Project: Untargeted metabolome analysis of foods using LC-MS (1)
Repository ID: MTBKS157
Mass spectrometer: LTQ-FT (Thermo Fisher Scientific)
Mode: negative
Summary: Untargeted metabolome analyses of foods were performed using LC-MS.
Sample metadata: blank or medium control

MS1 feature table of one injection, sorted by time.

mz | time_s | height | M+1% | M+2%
318.219 | 4547 | 6.2e2 | - | -
269.176 | 4551 | 5.3e2 | - | -
339.236 | 4554 | 1.6e3 | - | -
613.812 | 4554 | 8.0e2 | - | -
552.418 | 4557 | 1.3e3 | - | -
431.184 | 4557 | 9.7e2 | - | -
394.582 | 4557 | 9.1e2 | - | -
502.198 | 4557 | 6.9e2 | - | -
613.800 | 4561 | 1.8e3 | - | -
789.166 | 4561 | 1.5e3 | - | -
1381.003 | 4561 | 1.0e3 | - | -
341.252 | 4561 | 6.8e2 | - | -
920.692 | 4561 | 6.1e2 | - | -
394.588 | 4564 | 1.0e3 | - | -
299.259 | 4571 | 5.8e2 | - | -
789.140 | 4574 | 1.6e3 | - | -
394.576 | 4574 | 1.2e3 | - | -
424.928 | 4574 | 1.2e3 | - | -
215.165 | 4574 | 5.6e2 | - | -
343.213 | 4574 | 5.4e2 | - | -
368.272 | 4574 | 5.4e2 | - | -
295.228 | 4578 | 5.5e2 | - | -
552.392 | 4581 | 1.3e3 | - | -
640.969 | 4581 | 5.9e2 | - | -
279.160 | 4584 | 6.4e2 | - | -
690.508 | 4587 | 2.0e3 | - | -
460.345 | 4591 | 8.5e2 | - | -
371.226 | 4594 | 2.0e3 | - | -
690.523 | 4594 | 1.9e3 | - | -
447.064 | 4594 | 7.3e2 | - | -
342.980 | 4597 | 1.0e3 | - | -
313.238 | 4597 | 8.6e2 | - | -
299.205 | 4597 | 8.1e2 | - | -
426.982 | 4597 | 6.0e2 | - | -
690.454 | 4597 | 5.3e2 | - | -
453.271 | 4604 | 7.6e2 | - | -
359.262 | 4607 | 1.3e3 | - | -
1380.938 | 4607 | 1.2e3 | - | -
550.141 | 4607 | 8.7e2 | - | -
424.914 | 4607 | 8.2e2 | - | -
